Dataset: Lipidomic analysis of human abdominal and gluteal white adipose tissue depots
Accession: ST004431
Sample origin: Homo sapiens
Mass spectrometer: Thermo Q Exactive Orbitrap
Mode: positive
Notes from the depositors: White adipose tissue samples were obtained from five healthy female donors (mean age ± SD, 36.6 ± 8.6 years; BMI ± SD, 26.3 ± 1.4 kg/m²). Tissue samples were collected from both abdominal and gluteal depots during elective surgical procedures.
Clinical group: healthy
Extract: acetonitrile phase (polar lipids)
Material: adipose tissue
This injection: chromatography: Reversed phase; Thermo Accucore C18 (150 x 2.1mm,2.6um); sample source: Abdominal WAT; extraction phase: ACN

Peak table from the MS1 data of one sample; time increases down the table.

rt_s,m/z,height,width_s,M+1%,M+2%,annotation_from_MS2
337,422.3273,7.1e5,53,-,-,C25H44NO4+
337,454.2936,5.5e5,45,30,-,
340,391.2852,2.9e7,19,26,-,
340,527.4043,1.5e6,56,59,-,
340,279.1597,1.4e6,37,17,-,C16H23O4+
342,361.2227,4.7e6,342,19,-,Tributyl citrate; C18H32O7 [M+H]+
342,746.4603,3.8e6,13,42,12,
342,751.4156,2.1e6,24,45,11,
342,378.2494,1.3e6,267,21,-,
342,476.3302,1.2e6,53,28,6,
342,459.3033,8.0e5,53,32,-,
342,357.1478,5.7e5,13,-,-,
342,259.1547,5.4e5,344,15,25,C13H23O5+
345,505.3910,1.2e6,53,57,-,
345,774.4914,9.0e5,24,47,15,
345,510.4531,8.6e5,8,-,-,
348,371.3164,1.0e7,11,24,3,Di(2-ethylhexyl) adipate; C22H42O4 [M+H]+
348,393.2985,7.6e6,13,24,3,
348,416.3743,5.1e6,13,25,4,
348,388.3431,1.4e6,11,22,-,C22H42O4 [M+NH4]+
348,483.3781,8.3e5,50,58,-,
348,409.2724,7.2e5,13,23,-,
353,451.3193,3.1e7,11,27,4,
353,473.3013,1.5e7,11,27,4,
353,496.3773,1.2e7,11,27,-,
353,489.2753,1.1e6,11,-,-,
353,522.3735,7.6e5,11,-,-,
358,504.3615,1.1e6,56,31,7,
361,766.4664,7.0e5,8,-,-,C44H60N7O5+
361,788.4485,5.9e5,8,-,-,
366,934.6427,2.2e6,8,64,-,
366,955.5717,1.1e6,8,60,-,
366,939.5979,8.2e5,8,-,-,
371,368.4259,3.8e6,48,27,3,
374,702.2154,9.7e5,11,70,54,
374,574.4330,6.3e5,8,-,-,C31H60NO8+
374,728.5897,5.4e5,32,39,-,
379,354.3010,1.4e6,13,45,-,
379,376.3150,5.2e5,13,57,-,
379,684.5636,4.9e5,27,45,-,
382,441.2986,2.0e6,56,28,5,
387,464.3749,1.0e6,58,28,-,
387,565.4056,6.5e5,11,-,-,Canthaxanthin (Euglenanone); C40H52O2 [M+H]+
387,640.5371,5.3e5,19,38,-,
390,713.4623,3.7e6,16,-,-,
390,718.4178,2.4e6,21,-,-,
390,419.3166,2.2e6,45,27,-,
390,734.3919,1.2e6,21,50,-,
390,696.4354,9.6e5,13,38,-,
390,741.4939,8.3e5,19,-,-,
390,716.4023,6.0e5,13,69,-,
390,711.4470,5.1e5,13,-,-,
393,259.1698,2.6e6,11,19,-,
393,712.4540,1.2e6,13,-,-,
393,639.3657,9.1e5,11,42,-,
393,695.4277,6.8e5,11,-,-,
395,503.3298,1.8e6,11,31,-,
395,548.3881,8.1e5,11,-,-,
395,596.5111,5.1e5,16,36,-,
403,552.4850,4.9e5,16,40,-,
409,312.3268,8.8e5,61,22,-,
414,455.3144,7.9e5,35,30,-,
417,338.3424,3.8e6,11,23,-,C22H44NO+
417,433.3325,6.6e5,48,28,-,
417,360.3245,6.1e5,11,-,-,
419,493.3514,2.4e6,32,30,5,
419,509.3256,6.2e5,37,-,-,
419,327.2537,5.9e5,43,18,-,C19H35O4+
422,488.3961,3.5e6,35,30,-,
422,516.4274,2.2e6,37,32,6,C29H54O6 [M+NH4]+
427,552.1984,1.2e6,29,50,31,
430,776.2344,8.4e5,11,68,59,
433,568.4589,1.2e6,11,35,-,C33H62NO6+
433,253.1805,5.4e5,13,-,-,
441,492.4062,2.0e6,40,33,6,
446,469.3303,4.8e6,37,33,5,
446,447.3481,3.4e6,42,31,-,
449,485.3043,1.1e6,27,30,7,
456,448.3922,7.5e5,11,30,-,
459,469.3662,2.8e6,13,39,-,
459,429.3739,1.9e6,13,36,8,C29H49O2+
472,483.3459,5.9e5,35,31,-,
486,540.4279,7.2e5,24,34,7,
491,516.4274,6.9e6,21,30,6,C29H54O6 [M+NH4]+
491,521.3826,4.8e6,19,34,6,C29H54O6 [M+Na]+
491,544.4586,2.8e6,19,32,7,C31H58O6 [M+NH4]+
491,876.5616,1.8e6,11,46,15,
491,902.5774,1.6e6,11,54,16,PI 38:5; C47H81O13P [M+NH4]+
491,537.3567,1.6e6,19,33,7,
491,850.2527,6.8e5,11,76,67,
496,429.3737,2.4e6,16,30,5,C29H49O2+
499,626.2169,1.6e6,16,56,39,
502,830.5713,6.8e5,19,49,-,
504,675.5451,8.5e6,13,41,9,SM 32:1;O2; C37H75N2O6P [M+H]+
504,678.5084,6.8e5,16,42,11,PC 28:0; C36H72NO8P [M+H]+
504,697.5271,5.1e5,13,37,-,C37H75N2NaO6P+
507,704.5240,1.1e6,21,46,11,PC 30:1; C38H74NO8P [M+H]+
507,754.5399,6.6e5,13,51,-,
510,553.3914,1.8e6,16,35,5,
510,531.4092,1.5e6,19,33,5,
512,701.5608,8.5e6,16,43,11,SM 34:2;O2; C39H77N2O6P [M+H]+
512,760.5139,1.1e6,13,45,-,PS 34:2; C40H74NO10P [M+H]+
512,723.5427,4.9e5,13,49,-,C39H77N2NaO6P+
515,955.7591,1.6e6,11,57,19,
515,950.8040,1.5e6,11,64,20,
515,933.7772,7.3e5,11,63,-,
520,730.5397,3.9e6,19,45,12,C40H77NO8P+
523,806.5708,2.1e6,21,49,14,C46H81NO8P+
528,1194.8213,5.7e5,11,69,-,
531,786.5289,5.6e5,24,47,12,PS 36:3; C42H76NO10P [M+H]+
534,759.5896,1.4e6,11,44,13,
534,570.5482,6.4e5,11,37,-,
539,780.5552,3.7e6,16,49,-,C44H78NO8P [M+H]+
547,689.5606,4.9e6,13,43,10,
547,718.5394,7.9e5,21,46,-,
550,768.5553,5.4e5,16,51,-,
552,756.5550,5.6e6,27,46,-,
555,836.5450,1.2e6,13,53,-,PS 40:6; C46H78NO10P [M+H]+
563,904.5920,1.6e7,11,53,16,
563,909.5471,4.1e6,11,55,16,
563,744.5548,3.7e6,13,46,12,C41H78NO8P [M+H]+
563,627.5355,3.3e6,11,42,-,
563,887.5656,3.0e6,11,56,15,
563,931.5292,1.7e6,11,53,-,
563,832.5862,1.4e6,16,51,-,PC 40:7; C48H82NO8P [M+H]+
563,770.5697,6.4e5,38,45,-,C43H80NO8P [M+H]+
563,999.5171,4.9e5,11,57,-,
566,544.4581,9.6e6,13,34,6,C31H58O6 [M+NH4]+
566,549.4133,8.0e6,13,34,6,C31H58O6 [M+Na]+
566,572.4892,4.3e6,13,36,8,
566,565.3873,2.5e6,13,34,9,
566,355.2845,6.9e5,19,22,-,
568,806.5703,4.8e6,16,51,-,PC 38:6; C46H80NO8P [M+H]+
568,569.3821,1.0e6,11,36,-,
568,547.4003,8.7e5,11,39,-,
571,762.5291,2.3e6,14,43,-,C40H77NO10P+
571,700.2355,1.6e6,11,60,45,
571,790.5759,5.4e5,19,51,-,PC O-38:7; C46H80NO7P [M+H]+
574,764.5607,2.3e6,16,49,-,
574,536.1665,1.0e6,19,45,32,
577,812.5448,2.2e6,14,50,14,
577,838.5604,6.1e5,13,53,-,
585,764.5234,6.9e5,11,45,-,
587,706.5387,1.9e7,16,43,10,PC 30:0; C38H76NO8P [M+H]+
587,808.5853,1.3e7,19,51,-,
587,788.5437,1.1e7,13,47,12,C42H78NO10P [M+H]+
587,728.5203,3.2e6,13,41,10,
587,810.5270,2.1e6,13,50,-,C42H78NNaO10P+
587,830.5671,2.0e6,13,58,-,
587,740.5594,1.7e6,22,48,-,PC O-34:4; C42H78NO7P [M+H]+
587,872.5389,1.2e6,13,49,-,
587,765.0547,7.5e5,8,-,-,
587,832.5082,7.5e5,13,47,-,
590,703.5757,1.1e8,16,45,10,
590,782.5698,7.3e7,16,49,-,
590,732.5543,5.9e7,16,43,12,
590,725.5574,2.1e7,13,43,10,
590,738.6473,1.3e7,16,46,10,
590,804.5515,1.2e7,13,52,-,
590,754.5361,9.8e6,13,43,-,
590,760.6290,2.4e6,11,45,10,
590,793.5449,1.5e6,16,45,10,
590,822.5227,1.0e6,13,52,20,
590,741.5299,8.9e5,11,53,-,
590,748.5280,7.3e5,13,40,-,C43H75NO7P+
590,820.5254,7.0e5,11,62,-,
590,834.6010,6.4e5,24,48,-,PC 40:6; C48H84NO8P [M+H]+
590,770.5107,6.3e5,13,43,-,C43H74NNaO7P+
590,740.0462,6.2e5,11,-,-,
590,737.6409,6.2e5,14,-,-,
593,722.5127,1.9e6,11,43,-,C41H73NO7P+
598,729.5924,2.5e6,16,45,9,C41H82N2O6P+
598,558.4871,7.4e5,11,36,-,
598,536.5045,7.1e5,11,34,-,
601,784.5847,4.8e7,16,47,13,
601,806.5668,6.6e6,16,53,-,
601,790.5755,2.4e6,14,52,-,PC O-38:7; C46H80NO7P [M+H]+
601,758.6277,9.5e5,19,48,-,
601,794.0618,7.3e5,14,57,-,
601,874.5550,6.6e5,16,50,-,
604,758.5706,2.9e8,13,47,12,C42H81NO8P+
604,780.5516,4.3e7,13,47,-,C42H80NNaO8P+
604,848.5392,4.8e6,13,48,14,
604,781.0530,2.6e6,11,18,11,
604,796.5254,2.2e6,13,48,19,C42H80KNO8P+
604,766.5380,1.5e6,13,67,-,C43H77NO8P+
604,865.5295,1.3e6,13,44,13,
604,769.5611,1.1e6,11,75,-,
604,916.5276,7.7e5,13,52,-,
604,838.5101,6.7e5,13,58,44,
606,740.5244,5.4e6,11,43,-,C41H75NO8P+
606,814.5595,3.2e6,13,53,16,
606,836.5427,6.2e5,13,54,-,
606,762.5053,5.7e5,11,54,-,
606,698.5121,5.5e5,11,59,-,C39H73NO7P+
609,717.5912,7.7e5,16,-,-,SM 35:1;O2; C40H81N2O6P [M+H]+
617,742.5406,2.1e6,30,46,-,C41H77NO8P+
617,774.5444,5.7e5,14,-,-,C45H77NO7P+
620,810.6007,4.2e6,24,53,14,PC 38:4; C46H84NO8P [M+H]+
620,748.5291,2.4e6,14,45,-,
622,792.5906,6.9e6,19,50,-,C46H83NO7P+
622,716.5238,3.7e6,14,49,10,C39H75NO8P+
622,509.5048,6.6e5,14,39,-,
625,753.6147,1.1e8,16,45,11,
625,766.5750,3.4e7,14,50,-,C44H81NO7P+
625,775.5956,1.3e7,14,45,11,
625,752.6087,7.3e6,14,-,-,
625,705.5916,4.9e6,16,45,9,
625,788.5569,4.5e6,14,48,-,
625,843.5834,1.4e6,16,52,12,
625,774.5903,1.2e6,14,-,-,
625,814.5720,9.4e5,14,50,-,
625,727.5730,7.1e5,14,49,-,C39H81N2O6P [M+Na]+
628,746.5709,6.5e6,19,44,12,
628,716.5600,3.9e6,19,46,-,PC O-32:2; C40H78NO7P [M+H]+
628,690.5442,2.3e6,16,41,-,C38H77NO7P+
628,429.3734,1.3e6,14,28,-,C29H49O2+
628,768.5526,6.6e5,22,46,-,
628,840.5753,5.8e5,16,53,-,
631,720.5550,3.8e6,19,42,10,C39H79NO8P+
631,490.4264,2.0e6,16,31,-,alpha-TOCHOPHERYL ACETATE; C31H52O3 [M+NH4]+
631,796.5847,1.0e6,13,58,-,C45H82NO8P [M+H]+
633,518.4578,7.7e5,16,37,-,
636,794.6056,5.2e6,22,52,-,PC O-38:5; C46H84NO7P [M+H]+
636,717.5919,1.6e6,19,42,-,SM 35:1;O2; C40H81N2O6P [M+H]+
636,766.5402,1.2e6,13,-,-,
636,816.5855,5.3e5,19,46,-,
639,774.2534,1.2e6,13,74,59,
641,768.5904,1.6e7,35,49,-,PC O-36:4; C44H82NO7P [M+H]+
641,711.5670,7.1e5,13,46,-,
644,742.5755,5.4e7,16,47,-,
644,750.5442,8.3e6,16,51,14,C43H77NO7P+
644,764.5560,4.4e6,16,47,-,C42H80NO7P [M+Na]+
644,572.4893,2.0e6,13,35,8,TG 30:0; C33H62O6 [M+NH4]+
644,577.4447,1.9e6,13,36,-,
644,772.5271,1.2e6,16,42,-,
644,692.5596,6.9e5,19,48,15,
644,776.5593,5.4e5,16,48,-,
647,663.4550,1.4e8,11,47,11,Tris(2;4-di-tert-butylphenyl)phosphate; C42H63O4P [M+H]+
647,680.4813,9.3e7,11,48,12,
647,708.5124,6.3e7,13,49,12,
647,685.4364,5.0e7,13,48,10,
647,724.5286,3.0e7,11,46,-,C41H75NO7P+
647,790.5599,1.6e7,13,46,-,
647,701.4105,1.5e7,13,43,15,
647,694.4968,7.4e6,13,50,11,
647,772.5851,5.1e6,19,41,-,C43H83NO8P+
647,723.5104,4.2e6,11,-,-,
647,746.5107,3.9e6,11,46,-,
647,812.5421,2.8e6,13,42,9,
647,726.4632,2.5e6,13,46,11,
647,718.5736,1.6e6,22,46,7,PC O-32:1; C40H80NO7P [M+H]+
647,768.4940,1.4e6,13,54,14,
647,722.5301,1.2e6,13,-,-,
647,834.5237,9.7e5,13,-,-,
647,736.5441,9.5e5,13,54,-,
647,835.5268,8.6e5,13,32,-,
647,721.5080,7.2e5,13,-,-,
647,731.4927,6.8e5,11,45,-,
647,754.5441,5.7e5,13,-,-,
649,610.1854,6.2e6,13,53,38,
649,780.5908,1.1e6,19,51,-,C45H82NO7P [M+H]+
649,674.5129,8.7e5,13,37,-,
652,770.6050,8.0e6,22,44,8,
652,834.6016,2.0e6,16,58,-,PC 40:6; C48H84NO8P [M+H]+
660,744.5910,1.5e7,16,46,11,
663,700.5287,1.6e7,14,46,11,C39H75NO7P+
663,722.5103,2.5e6,14,-,-,C39H74NNaO7P+
663,744.4954,1.1e6,11,43,-,
666,756.5914,2.1e6,19,44,-,C43H83NO7P+
666,798.5981,5.5e5,16,52,-,C45H84NO8P [M+H]+
668,738.5446,1.7e6,14,45,-,
668,792.5542,1.0e6,11,55,-,
668,795.5732,6.8e5,14,118,-,
671,760.5865,3.1e8,16,47,12,C42H82NO8P [M+H]+
671,782.5671,4.6e7,14,47,-,C42H82NNaO8P+
671,850.5548,5.5e6,14,47,13,
671,783.0687,3.2e6,11,12,6,
671,798.5408,2.2e6,14,44,18,
671,796.6205,1.5e6,19,53,-,
671,867.5456,1.2e6,16,46,-,
671,771.5752,1.1e6,11,88,-,
671,918.5428,8.5e5,16,51,-,
671,840.5260,8.0e5,16,51,36,
671,807.5753,7.4e5,14,81,-,
671,730.5749,6.6e5,14,38,-,
674,810.6011,3.2e7,16,52,17,PC 38:4; C46H84NO8P [M+H]+
674,832.5832,4.2e6,14,50,-,
674,756.5531,3.6e6,16,46,-,
674,836.6167,1.6e6,16,53,17,
674,760.6442,8.8e5,22,-,-,
674,900.5717,5.6e5,14,59,-,
674,770.0614,4.9e5,11,-,-,
676,734.5712,2.9e7,16,45,11,
676,537.3958,1.2e7,14,33,3,
676,532.4406,6.1e6,14,34,3,
676,560.4718,2.2e6,14,34,-,
676,515.4137,2.2e6,16,-,-,
676,553.3701,1.6e6,14,35,-,
682,731.6078,8.8e6,19,45,11,SM 36:1;O2; C41H83N2O6P [M+H]+
682,726.5448,5.9e6,13,47,11,
682,560.5024,1.5e6,11,35,-,
682,538.5203,1.5e6,13,36,-,
682,748.5268,9.1e5,13,47,-,
682,520.5096,5.6e5,13,-,-,
685,746.5698,1.4e6,19,41,-,
687,714.5452,9.6e5,16,55,-,C40H77NO7P+
690,808.5832,2.1e7,13,49,-,
690,718.5397,6.1e6,13,43,11,C39H77NO8P+
690,876.5708,2.7e6,13,47,12,
690,757.6239,1.5e6,16,45,10,C43H85N2O6P [M+H]+
690,738.5444,1.3e6,13,42,-,PC O-34:5; C42H76NO7P [M+H]+
690,740.5224,9.0e5,13,49,-,
690,809.0842,8.7e5,13,-,-,
690,795.5738,7.4e5,13,66,-,
690,786.5418,6.5e5,16,-,-,
690,893.5632,5.5e5,13,59,-,
690,944.5600,4.9e5,16,51,-,
693,786.6020,1.4e8,16,49,14,C44H85NO8P+
693,768.5559,1.5e7,11,49,15,
693,790.5353,2.2e6,11,46,-,
693,824.5584,1.0e6,13,46,21,C44H84KNO8P+
693,812.5181,8.1e5,13,42,-,
693,794.5692,5.5e5,11,-,-,
695,748.5868,3.1e6,16,44,11,PC 33:0; C41H82NO8P [M+H]+
703,752.5605,1.7e6,19,49,-,
706,714.5451,7.8e5,13,-,-,C40H77NO7P+
706,848.2730,7.6e5,11,78,68,
709,744.5564,9.7e6,13,45,-,C41H78NO8P [M+H]+
709,776.5602,1.7e6,13,50,-,C45H79NO7P+
709,766.5369,1.6e6,11,48,-,C41H78NNaO8P+
709,788.5189,6.4e5,13,44,-,
711,812.6172,1.2e7,19,50,14,PC 38:3; C46H86NO8P [M+H]+
711,834.5989,9.9e5,19,50,-,
714,744.5914,2.3e7,19,46,-,
714,537.5367,9.2e6,13,38,8,
714,794.6067,3.8e6,19,52,-,PC O-38:5; C46H84NO7P [M+H]+
714,766.5736,2.1e6,21,49,-,
714,582.5946,1.7e6,13,39,-,
717,684.2045,1.0e7,13,64,50,
717,559.5185,5.6e6,13,38,7,
717,774.6017,3.6e6,19,51,14,
722,718.5762,4.3e6,22,44,-,C40H80NO7P [M+H]+
722,772.6212,2.6e6,51,49,-,PC O-36:2; C44H86NO7P [M+H]+
725,740.5593,5.0e5,22,46,-,
727,770.5710,1.5e6,14,48,-,C43H81NO8P+
733,752.5603,1.8e7,14,48,13,
733,702.5446,8.3e6,14,45,10,C39H77NO7P+
733,770.6068,7.1e6,22,48,-,
733,746.6064,7.0e6,22,44,10,
733,774.5424,3.1e6,14,47,13,
733,679.4323,2.0e6,11,41,-,
733,724.5267,1.6e6,14,42,11,
733,796.5240,1.4e6,14,46,14,
733,778.5758,1.3e6,14,54,18,C45H80NO7P [M+H]+
733,792.5888,8.7e5,14,-,-,
733,589.4815,8.2e5,11,40,-,
733,724.4906,7.1e5,11,53,-,
733,717.3880,6.3e5,11,45,-,
733,838.6334,6.0e5,16,53,-,
733,745.6241,5.0e5,16,-,-,
735,796.6220,1.4e6,35,50,-,
735,800.6172,5.8e5,22,52,-,C45H87NO8P+
735,563.4659,5.7e5,11,-,-,
738,758.6072,6.0e5,41,49,-,C43H84NO7P [M+H]+
741,720.5915,1.5e6,22,45,12,PC O-32:0; C40H82NO7P [M+H]+
743,636.5578,5.4e5,13,45,18,C39H74NO5+
749,624.2376,7.7e6,14,61,41,
749,615.4975,9.6e5,14,43,-,
749,610.5421,9.4e5,14,38,-,
752,728.5605,1.1e7,13,46,12,C41H79NO7P+
752,750.5422,2.0e6,14,48,-,C41H78NNaO7P+
752,772.5225,9.6e5,11,45,-,
754,811.6693,3.3e6,22,55,15,SM 42:3;O2; C47H91N2O6P [M+H]+
763,788.6180,5.4e7,19,49,13,PC 36:1; C44H86NO8P [M+H]+
763,810.5996,4.7e6,19,52,-,C44H86NNaO8P+
763,878.5875,6.3e5,19,51,15,
763,942.6969,4.9e5,13,72,23,
768,754.5767,3.4e6,13,48,12,C43H81NO7P+
768,762.6022,3.2e6,22,44,12,PC 34:0; C42H84NO8P [M+H]+
768,814.6335,1.3e6,27,51,16,PC 38:2; C46H88NO8P [M+H]+
768,776.5582,6.6e5,13,47,-,
776,759.6396,5.9e6,19,46,12,SM 38:1;O2; C43H87N2O6P [M+H]+
776,781.6220,6.3e5,19,40,-,C43H87N2O6P [M+Na]+
779,746.5720,6.0e6,13,47,13,
779,768.5537,1.1e6,13,46,-,
779,790.5350,5.4e5,13,48,-,
781,785.6552,5.6e6,22,51,14,SM 40:2;O2; C45H89N2O6P [M+H]+
781,807.6368,5.7e5,19,49,-,C45H89N2NaO6P+
787,548.5055,4.8e6,14,41,8,
787,569.4347,3.2e6,14,37,9,
787,553.4609,9.2e5,14,41,-,
789,758.2239,7.7e6,11,74,58,
789,576.5367,8.3e5,14,40,-,
789,780.5922,7.1e5,14,42,-,C45H83NO7P+
809,772.6234,2.1e6,25,47,-,PC O-36:2; C44H86NO7P [M+H]+
811,565.5685,1.2e7,14,40,8,
811,587.5502,8.0e6,14,38,8,
811,610.6263,1.9e6,14,39,10,
819,617.5132,9.3e5,11,41,-,
